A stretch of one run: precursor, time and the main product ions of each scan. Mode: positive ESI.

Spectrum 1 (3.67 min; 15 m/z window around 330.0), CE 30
<mz>95.0608 96.0449 96.0639 121.0397 122.0432 123.0554 135.0552 136.0869 149.0708 153.0006 164.0817 165.0852 182.0640 210.0223 330.1272</mz>
<intensity>100 4 5 48 4 1 1 1 1 1 21 1 2 2 4</intensity>

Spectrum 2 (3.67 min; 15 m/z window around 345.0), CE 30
<mz>58.0659 72.0814 77.0424 81.0704 91.0539 93.0371 109.0651 119.0605 123.1169 136.0752 139.0215 149.0710 155.0159 162.0781 240.1126 248.0433 254.1291 268.1074 269.1113 276.0385 281.1155 282.1231 283.1306 284.1334 296.1383 297.1463 298.1498 315.0985 329.3235 331.0894 333.0854 342.2636 343.0405 343.2672 345.0747 345.1123</mz>
<intensity>64 13 14 11 33 23 44 53 19 15 17 66 62 15 13 13 11 58 12 12 12 84 100 18 16 65 11 13 22 45 12 65 44 11 13 33</intensity>

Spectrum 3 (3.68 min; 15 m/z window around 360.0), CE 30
<mz>65.0393 72.9377 91.0547 95.0857 97.0649 106.0652 107.0855 109.0649 119.0604 119.0858 121.0649 122.0681 123.0803 135.0803 139.0209 143.0852 145.1010 147.0801 147.1164 154.0320 155.0158 157.1010 159.1168 163.1119 169.1010 178.0523 218.0135 267.1736 269.1893 279.9498 281.9761 309.1841 327.1940 343.0402 345.1116 345.2064</mz>
<intensity>9 10 30 9 28 10 9 51 42 13 100 11 16 9 9 11 16 9 15 9 57 12 10 10 12 12 9 19 13 13 10 20 29 39 13 14</intensity>

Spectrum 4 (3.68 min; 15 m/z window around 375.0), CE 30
<mz>65.0393 67.0547 72.0814 72.9378 89.9642 91.0545 95.0495 106.0653 109.0649 119.0604 146.0264 155.0159 156.0190 164.9998 174.0209 192.0314 196.0055 227.9769 243.9718 245.9880 246.9906 261.9823 262.9655 271.9680 280.9769 281.9757 289.9773 290.9807 291.9743 315.9570 327.0449 343.0397 361.0511 371.0352 372.0381 373.0302</mz>
<intensity>8 7 15 19 10 40 9 9 35 38 12 100 7 8 53 84 6 14 9 91 14 44 25 10 13 6 63 7 8 22 11 9 8 83 16 7</intensity>

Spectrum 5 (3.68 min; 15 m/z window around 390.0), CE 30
<mz>55.9352 65.0393 70.0657 72.0814 72.9377 90.9481 91.0547 106.0655 107.0734 109.0650 119.0605 139.0210 144.0108 149.0233 155.0160 178.0525 218.0144 245.9881 261.9830 281.9759 325.0318 343.0407 344.0435 345.0791 357.0562 359.0556 361.0054 361.0517 362.0522 374.0580 375.0665 376.0693 377.0592 379.0149 385.1986 386.2014</mz>
<intensity>12 8 8 15 15 10 32 8 9 45 42 13 8 16 68 9 11 8 7 15 8 48 8 10 35 8 17 63 11 20 100 18 9 38 38 12</intensity>

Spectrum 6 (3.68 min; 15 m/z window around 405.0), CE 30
<mz>56.0502 58.0659 72.0814 72.9377 91.0548 100.0760 100.1123 109.0649 119.0606 134.9561 139.0209 150.9510 152.9664 155.0159 168.9614 174.0209 180.1012 192.0311 194.0965 206.0296 222.0910 224.0403 224.1280 245.9883 261.9826 282.1231 283.1449 289.9772 302.9865 371.0358 372.0361 384.0434 402.0551 403.0437 404.0472 404.2217</mz>
<intensity>29 14 20 10 11 100 12 12 12 37 18 47 26 27 17 11 12 12 17 23 33 17 34 19 10 10 19 13 12 51 13 25 23 59 12 33</intensity>

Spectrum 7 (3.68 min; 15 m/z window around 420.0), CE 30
<mz>57.0706 71.0862 72.0813 72.9377 74.0970 85.1016 90.9481 91.0546 100.0760 109.0651 119.0603 136.0755 139.0211 149.0231 151.0994 155.0159 169.0051 209.0267 209.5282 218.0324 243.0673 246.0114 258.5596 261.0788 264.0206 271.1111 290.0849 290.5859 299.0894 299.5897 300.0897 304.0720 345.0774 379.0143 395.0464 420.1495</mz>
<intensity>54 70 14 22 44 42 14 63 30 40 39 18 26 77 19 69 84 79 15 45 44 30 30 23 38 21 37 16 88 27 15 15 41 19 17 100</intensity>

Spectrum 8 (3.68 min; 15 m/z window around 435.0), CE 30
<mz>57.0706 69.0706 70.9585 72.0814 72.9378 74.0970 90.9482 91.0546 109.0652 119.0606 134.9566 136.0753 139.0208 149.0711 150.9512 152.9666 154.0321 155.0161 171.0019 179.0001 179.0517 206.0296 224.0399 243.0676 244.0706 261.0783 262.0813 271.1108 279.9499 282.1237 296.1389 297.1468 403.0433 421.0533 431.2082 432.2061</mz>
<intensity>9 13 8 12 23 14 21 22 16 16 10 12 13 50 13 11 10 26 15 15 13 13 14 100 9 72 9 13 8 46 9 25 34 16 69 18</intensity>

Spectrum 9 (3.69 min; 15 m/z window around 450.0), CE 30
<mz>58.0659 79.0547 105.0699 121.0650 122.0962 133.0649 134.0730 135.0440 135.0801 150.0675 151.0738 165.0909 166.0944 177.0909 260.1645 303.2065 304.2096 428.1346 429.1370 445.1613 446.1628</mz>
<intensity>4 2 5 1 1 4 3 1 2 22 3 100 11 2 4 16 3 5 1 3 2</intensity>

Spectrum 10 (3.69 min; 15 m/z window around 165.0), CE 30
<mz>55.0186 55.9351 56.9430 65.0392 67.0549 69.0705 72.9377 81.0704 84.9602 89.0714 90.9481 91.0546 93.0703 95.0494 95.0859 102.9482 102.9705 104.9636 107.0858 108.9585 109.0650 118.9428 119.0605 119.9509 121.1012 122.9739 132.9584 134.9561 135.1166 136.9529 150.9510 150.9688 155.0160 163.0389 163.1479 164.1517</mz>
<intensity>5 4 15 22 13 11 26 10 17 5 39 80 12 7 9 5 5 38 54 13 100 6 98 4 8 33 21 4 7 7 6 20 80 6 44 6</intensity>

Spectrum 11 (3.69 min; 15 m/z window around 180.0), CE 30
<mz>51.9407 56.9429 61.0114 69.0704 72.9377 79.0217 81.0704 89.9403 90.9481 91.0546 92.0579 93.0702 102.9483 105.0336 107.0857 107.9505 108.9583 109.0649 119.0604 119.9509 120.0639 123.0805 125.9610 132.9587 134.9560 135.1168 136.9527 150.9509 152.9665 159.0129 163.1479 163.9769 164.1513 168.9614 177.9563 180.1744</mz>
<intensity>6 5 16 5 15 25 4 5 17 10 4 4 6 4 14 5 5 7 5 6 4 4 7 12 33 4 6 54 33 6 100 7 13 29 5 25</intensity>

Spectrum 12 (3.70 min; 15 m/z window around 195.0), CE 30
<mz>51.9407 55.9352 57.0707 67.0548 69.0704 72.9378 74.0971 81.0705 83.0860 84.9602 89.0602 90.9481 91.0546 93.0703 95.0494 95.0859 97.0652 100.0759 107.0858 108.9583 109.0651 109.1012 121.1013 130.0650 132.9584 135.0441 150.9509 150.9689 152.9667 163.9769 164.9857 177.9562 180.9835 186.9354 194.1171 195.1564</mz>
<intensity>38 41 52 32 52 90 78 36 32 50 77 74 63 36 32 43 49 33 30 34 48 30 38 94 89 97 40 66 36 35 31 46 29 36 100 53</intensity>

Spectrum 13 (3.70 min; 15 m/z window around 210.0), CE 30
<mz>51.9407 56.9656 57.0706 61.0114 69.0705 72.9377 79.0218 81.0704 90.9481 91.0546 93.0702 95.0495 95.0859 99.0443 105.0336 107.0858 108.9584 109.0650 111.0445 121.1013 132.9586 134.9561 141.0003 150.9511 152.9665 158.0267 160.9169 168.9615 177.9559 178.9456 178.9998 186.9352 186.9685 196.9565 202.9636 209.1158</mz>
<intensity>25 21 29 24 29 51 17 27 52 34 18 47 26 21 21 18 16 18 17 23 21 49 78 82 46 63 29 40 21 41 26 18 29 47 100 17</intensity>

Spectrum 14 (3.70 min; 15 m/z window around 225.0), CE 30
<mz>51.9408 53.0393 56.9430 56.9656 58.0659 67.0549 69.0706 70.9585 72.9378 79.0548 81.0705 84.9602 88.9689 90.9482 91.0547 93.0703 95.0495 95.0859 108.9584 121.0648 130.9788 134.9735 141.0001 144.9947 148.9895 151.0204 155.0160 165.0544 179.0517 192.9104 192.9617 210.9206 219.0472 222.1116 224.1277 224.9274</mz>
<intensity>19 21 18 22 22 28 19 42 91 19 28 71 26 100 41 45 39 19 45 22 17 19 36 17 27 23 31 40 45 41 21 33 22 18 90 36</intensity>

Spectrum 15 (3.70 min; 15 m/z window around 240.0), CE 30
<mz>55.9351 56.9430 57.0706 58.0659 59.0693 67.0549 69.0705 70.9585 72.9377 81.0704 84.0813 88.9689 90.9482 95.0859 108.9585 116.9635 123.1169 130.9791 134.9736 140.1433 144.9944 148.9894 151.0203 173.0960 179.0514 180.8879 197.8906 198.8542 206.8877 208.8828 215.9012 216.8639 218.8674 224.8979 226.8933 236.8776</mz>
<intensity>4 5 4 100 3 7 5 9 20 23 7 5 15 6 5 4 25 3 3 7 5 7 4 5 10 12 7 4 4 26 9 4 5 13 98 9</intensity>

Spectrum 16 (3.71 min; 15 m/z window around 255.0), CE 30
<mz>51.9408 56.0502 57.0706 58.0659 67.0548 70.9585 72.0814 72.9377 74.0607 81.0703 90.9481 91.0546 95.0857 98.0968 108.9584 116.1071 132.9586 134.9558 150.9510 152.9664 157.0648 178.9457 179.0519 183.0802 196.9562 209.8918 218.8683 219.8750 220.8833 226.8941 236.8773 243.0676 244.0701 245.1057 246.9038 252.2435</mz>
<intensity>25 12 9 15 8 9 17 22 17 8 27 8 7 10 9 31 7 7 10 8 12 23 8 20 26 10 20 10 10 12 8 100 11 9 8 15</intensity>

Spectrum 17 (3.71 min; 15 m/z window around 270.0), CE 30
<mz>57.0706 65.0392 67.0549 74.0970 75.1003 91.0546 109.0650 110.0685 119.0605 120.0638 154.0318 155.0160 156.0193 157.0116 172.0425 173.0460 174.0387 243.0685</mz>
<intensity>13 4 2 100 5 11 19 1 19 2 1 54 4 2 35 2 2 1</intensity>

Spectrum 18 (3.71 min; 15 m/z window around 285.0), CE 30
<mz>51.9407 55.0550 55.9351 57.0706 67.0549 69.0705 72.9378 81.0704 83.0860 89.0603 90.9482 91.0546 95.0859 102.9484 107.0606 109.1014 135.0910 149.0233 180.8876 208.8827 218.0325 218.8681 219.8752 220.8854 226.8933 236.8784 243.0672 254.8886 255.1487 264.8730 276.8752 282.1229 282.8833 283.1307 283.2626 285.1595</mz>
<intensity>34 10 9 16 12 19 13 17 11 12 15 19 17 10 9 11 15 14 11 35 10 41 18 15 61 24 13 19 19 20 11 12 19 12 27 100</intensity>

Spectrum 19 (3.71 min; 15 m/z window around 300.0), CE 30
<mz>51.5705 57.0706 82.4778 91.0547 101.9189 109.0651 119.0607 130.0651 146.0597 147.0671 155.0157 183.5672 194.0250 217.0123 218.8679 220.0037 226.8938 246.5802 248.0893 260.0368 261.9818 266.5480 276.0323 293.0927 293.1251 294.0949 295.0892 295.1799 296.1835 297.1945 298.1506</mz>
<intensity>3 10 3 10 3 4 5 22 15 5 6 3 12 8 10 18 4 4 4 7 5 6 7 100 6 24 6 24 6 4 4</intensity>

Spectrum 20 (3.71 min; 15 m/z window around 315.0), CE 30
<mz>51.9407 56.9655 57.0707 67.0549 70.9585 72.9378 77.0422 79.0218 81.0703 83.0862 90.9482 91.0546 92.0499 93.0370 108.0811 109.0651 130.0654 134.9563 150.9505 155.0158 178.9462 196.9573 208.8830 218.8675 226.8939 236.8782 243.0677 246.0114 254.8884 261.0784 264.0193 264.8727 282.8820 314.0957 314.8538 315.1011</mz>
<intensity>31 19 42 18 16 33 18 15 16 16 29 28 20 30 16 18 16 18 33 18 23 23 21 28 53 18 100 20 23 60 27 23 28 75 16 32</intensity>

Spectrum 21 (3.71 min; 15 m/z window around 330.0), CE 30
<mz>95.0608 96.0447 96.0639 121.0397 122.0433 123.0556 136.0874 149.0709 164.0817 165.0851 182.0633 210.0225 330.1266</mz>
<intensity>100 4 5 45 4 1 1 2 19 1 3 2 4</intensity>

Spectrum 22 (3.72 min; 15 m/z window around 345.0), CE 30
<mz>58.0659 72.9378 75.0269 77.0424 81.0705 91.0542 91.0581 93.0371 105.0729 109.0648 115.0328 119.0606 121.0889 123.1168 136.0753 149.0710 149.0833 150.0744 155.0160 162.0786 254.1288 268.1078 280.1093 281.1158 282.1232 283.1304 284.1341 296.1387 297.1466 298.1503 329.3229 331.0899 342.2635 343.0407 343.2664 345.1104</mz>
<intensity>74 11 14 25 17 14 17 50 10 23 12 28 11 19 15 95 15 10 38 23 10 35 14 15 100 75 11 41 95 21 41 28 81 18 16 29</intensity>

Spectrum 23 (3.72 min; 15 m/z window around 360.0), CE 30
<mz>55.9350 65.0392 72.9377 83.0496 91.0547 93.0704 97.0652 105.0701 107.0858 109.0650 119.0606 119.0855 121.0648 123.0804 131.0854 135.0802 143.0852 145.1011 147.1167 155.0160 157.1012 159.1166 163.1122 173.0963 175.1116 187.1115 241.1580 267.1740 269.1894 279.9475 281.9760 309.1845 327.1949 328.1988 343.0406 345.2065</mz>
<intensity>9 11 11 9 28 12 29 10 9 48 34 12 100 20 9 9 9 14 16 40 14 11 12 9 8 9 10 18 14 13 9 21 25 9 40 14</intensity>

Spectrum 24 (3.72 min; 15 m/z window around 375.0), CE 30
<mz>65.0392 67.0549 72.0813 72.9378 90.9483 91.0546 91.7552 95.0494 106.0656 109.0649 119.0605 146.0265 155.0160 156.0192 164.0365 164.9993 174.0213 192.0314 196.0052 226.8937 227.9782 243.9722 245.9881 246.9911 261.9821 262.9636 271.9666 280.9777 289.9779 290.9815 315.9568 327.0456 361.0510 371.0356 372.0388 373.0351</mz>
<intensity>9 10 18 23 10 31 9 11 12 39 49 7 98 9 9 9 58 84 7 9 10 10 92 7 43 21 7 15 63 10 21 12 7 100 18 11</intensity>

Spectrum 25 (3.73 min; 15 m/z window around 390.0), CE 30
<mz>57.0705 72.0813 72.9377 84.0812 90.9482 91.0546 109.0651 119.0604 141.0241 149.0234 155.0160 167.0334 240.1137 266.1289 268.1079 269.1111 279.9497 281.1155 281.9753 282.1238 283.1310 284.1347 314.0954 315.1002 336.8024 343.0402 357.0555 361.0045 361.0518 375.0667 376.0659 379.0138 380.0158 385.1984 386.2022 390.0937</mz>
<intensity>10 10 11 9 12 18 24 19 11 38 34 8 14 11 100 13 8 10 8 9 95 23 78 16 9 31 18 14 35 58 8 33 8 49 16 96</intensity>

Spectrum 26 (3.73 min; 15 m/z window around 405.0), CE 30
<mz>56.0502 58.0659 72.0814 72.9376 82.0659 84.0813 86.0605 90.9480 91.0547 100.0760 100.1123 101.0793 134.9560 139.0210 149.0709 150.9511 152.9667 155.0157 168.9618 180.1020 184.0753 194.0961 196.0754 206.1173 222.0912 223.0943 224.0402 224.1279 282.1237 283.1450 297.1473 371.0356 384.0439 403.0442 404.1083 404.2207</mz>
<intensity>20 10 12 7 7 9 7 6 6 100 6 6 13 6 14 17 8 8 6 11 8 15 10 6 35 6 6 32 14 23 7 21 8 19 8 15</intensity>

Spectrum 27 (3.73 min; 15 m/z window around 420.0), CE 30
<mz>51.9408 57.0707 70.0657 71.0862 72.0813 72.9377 84.0816 85.1018 86.0969 90.9482 91.0547 95.0861 100.0759 104.9639 107.0859 109.0651 124.9696 127.1483 130.0654 136.0756 143.1176 145.0256 149.0231 151.0991 155.0159 169.0048 219.8762 220.0050 226.8931 243.0670 255.0685 276.0316 278.1016 381.8012 407.0078 420.1504</mz>
<intensity>20 52 15 91 12 21 11 55 12 10 25 13 15 12 10 20 13 14 36 29 20 10 100 27 13 20 11 10 12 11 11 19 12 10 11 100</intensity>

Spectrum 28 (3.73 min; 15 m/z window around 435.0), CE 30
<mz>72.9377 106.0653 130.0653 136.0751 149.0707 151.0991 154.0860 240.0892 241.0920 255.1125 256.1156 257.1182 282.1235 435.1461</mz>
<intensity>1 4 2 2 2 1 5 8 1 100 18 2 2 4</intensity>

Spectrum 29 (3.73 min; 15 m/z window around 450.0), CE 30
<mz>58.0660 98.0606 105.0699 121.0649 133.0646 134.0722 135.0439 135.0803 150.0673 151.0733 154.0498 165.0909 166.0943 177.0904 201.0532 218.1178 243.0678 253.0856 260.1637 267.0663 303.2062 304.2099 410.1229 428.1338 429.1385 445.1597 446.1635 447.1602 448.1556 450.1548</mz>
<intensity>4 2 4 1 3 3 1 2 21 3 2 100 10 2 1 1 3 1 4 1 14 2 2 14 4 8 5 1 1 1</intensity>

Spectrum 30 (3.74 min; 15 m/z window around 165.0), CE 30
<mz>51.9407 56.9430 61.0113 67.0549 69.0706 72.9377 74.9533 81.0704 84.9602 89.0713 90.9481 91.0546 93.0702 95.0859 102.9482 102.9704 104.9636 107.0857 108.9585 109.0650 118.9427 119.0605 119.9509 121.1012 122.9739 123.0803 132.9584 134.9564 134.9735 136.9530 150.9509 150.9687 152.9662 155.0161 163.0387 163.1479</mz>
<intensity>13 39 9 9 13 70 10 17 45 11 99 39 21 14 13 12 100 86 39 49 13 43 13 18 91 9 57 9 11 25 14 60 12 35 12 81</intensity>

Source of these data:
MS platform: Thermo Q Exactive Orbitrap
Run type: standard
Method: positive ion mode, C18 reversed phase
Material: small molecule standard mixes
Run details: sample source: standards (STD); pulldowngroup: standards; chromatography: Reversed phase; Thermo Hypersil GOLD aQ C18 (100 x 2.1mm,1.9um)
Study: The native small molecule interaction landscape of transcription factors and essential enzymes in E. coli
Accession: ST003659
